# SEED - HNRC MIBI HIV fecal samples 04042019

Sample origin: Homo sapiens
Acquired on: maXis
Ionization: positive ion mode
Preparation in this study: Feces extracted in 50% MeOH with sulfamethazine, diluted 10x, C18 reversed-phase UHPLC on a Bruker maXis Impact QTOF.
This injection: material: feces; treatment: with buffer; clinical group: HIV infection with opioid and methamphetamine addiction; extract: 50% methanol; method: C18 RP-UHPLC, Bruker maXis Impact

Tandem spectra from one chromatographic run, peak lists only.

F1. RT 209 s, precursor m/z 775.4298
775.4294:100
133.0854:2
89.0595:1
136.0729:1
201.1228:1
755.4565:1
773.4191:1

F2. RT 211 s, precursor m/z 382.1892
382.1873:100
349.1796:31
89.0596:21
305.1574:20
183.1481:17
86.0960:16
347.1713:16
375.1951:13
287.1540:12
99.0447:11

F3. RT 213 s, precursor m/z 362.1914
362.1886:100
89.0617:39
133.0865:32
120.0803:30
177.1138:28
90.0631:24
134.0869:21
233.0698:20
291.1152:19
72.0801:16

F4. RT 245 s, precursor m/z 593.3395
344.1729:100
343.1660:53
593.3325:42
468.2504:28
345.1772:21
469.2553:20
470.2598:7
133.0857:5
89.0599:3
346.1799:3

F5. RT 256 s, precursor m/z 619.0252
540.0067:100
477.9890:38
558.0175:35
475.9945:25
393.9721:23
455.9904:18
415.9728:14
413.9750:12
331.9555:11
457.9852:8

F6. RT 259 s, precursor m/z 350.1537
166.0871:100
180.0476:91
152.0531:42
198.0588:30
181.0506:15
83.0848:14
148.0747:12
167.0903:10
153.0560:7
126.0905:5

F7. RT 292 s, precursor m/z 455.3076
455.3079:100
255.1322:5
107.0855:4
395.3340:4

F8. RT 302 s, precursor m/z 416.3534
416.3547:100
255.2095:20
398.3397:11
161.1300:11
273.2123:11
159.1165:10
147.1195:9
256.2157:7
369.1980:5
148.1168:5

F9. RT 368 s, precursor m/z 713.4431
713.4447:100

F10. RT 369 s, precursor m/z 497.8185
133.0866:100
89.0599:73
481.2632:69
437.2346:64
177.1124:42
147.0810:41
393.2107:38
349.1830:38
495.2563:36
305.1575:35

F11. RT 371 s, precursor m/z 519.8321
89.0591:100
133.0851:98
481.2633:69
177.1114:59
147.0807:52
437.2357:51
349.1848:42
144.0772:36
87.0457:34
393.2069:30

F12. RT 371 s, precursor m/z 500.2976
500.2954:100
437.2361:10
133.0847:9
177.1109:9
481.2618:8
349.1818:7
89.0603:6
451.2288:5
495.2628:5
147.0789:5

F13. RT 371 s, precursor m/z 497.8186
133.0852:100
89.0607:75
481.2610:70
393.2095:55
349.1832:46
495.2596:44
147.0770:37
496.2652:37
437.2348:36
407.1982:30

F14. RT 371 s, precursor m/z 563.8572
133.0849:100
177.1114:73
89.0601:53
525.2873:33
144.0778:31
481.2643:28
451.2321:27
495.2523:23
191.1073:22
221.1402:22

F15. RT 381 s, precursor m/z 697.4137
697.4101:100
316.1886:5
694.4833:4
581.3721:4

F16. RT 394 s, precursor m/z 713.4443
713.4443:100

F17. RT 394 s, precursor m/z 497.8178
495.3198:100
494.3165:28
121.0649:6
233.1897:5
133.0849:5
89.0604:5
407.2049:3
451.2291:3
177.1109:2
277.2138:2

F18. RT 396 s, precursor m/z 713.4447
713.4449:100

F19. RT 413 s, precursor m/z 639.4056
639.4066:100

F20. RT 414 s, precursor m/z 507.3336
507.3311:100
507.8047:11

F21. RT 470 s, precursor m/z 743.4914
743.4910:100
206.8911:5

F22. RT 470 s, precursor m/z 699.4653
699.4670:100
699.4004:4

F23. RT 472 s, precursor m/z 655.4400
655.4422:100
128.9532:5

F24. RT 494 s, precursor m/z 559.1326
559.1325:100
357.0649:11
225.0589:9
283.0490:8
223.0654:6
281.0509:6
268.9990:6
358.0657:6
356.0786:5
301.2137:5

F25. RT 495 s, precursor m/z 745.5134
745.5085:100
133.0853:5

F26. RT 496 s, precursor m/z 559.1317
559.1328:100
357.0674:8
225.0574:8
355.0694:6
281.0487:5
227.0398:4
80.9488:4
300.0645:4

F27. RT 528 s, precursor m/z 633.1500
633.1500:100
357.0689:16
223.0634:8
355.0733:8
283.0476:7
225.0589:7
356.0710:7
268.9973:5
301.0592:5
358.0653:4

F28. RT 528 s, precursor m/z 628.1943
355.0704:100
223.0640:57
356.0708:42
281.0511:40
266.9986:34
285.0099:32
299.0617:24
371.1028:23
341.0181:21
357.0698:21

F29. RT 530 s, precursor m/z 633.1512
633.1509:100
357.0659:13
268.9993:7
358.0661:6
285.0108:5
223.0664:5
225.0618:5
356.0717:5
355.0738:4
299.0649:4

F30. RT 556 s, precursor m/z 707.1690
707.1669:100
357.0706:10
223.0662:4
446.7123:3
361.0244:3
356.0673:3
429.0875:3
299.0605:3
344.7726:3
355.0671:2
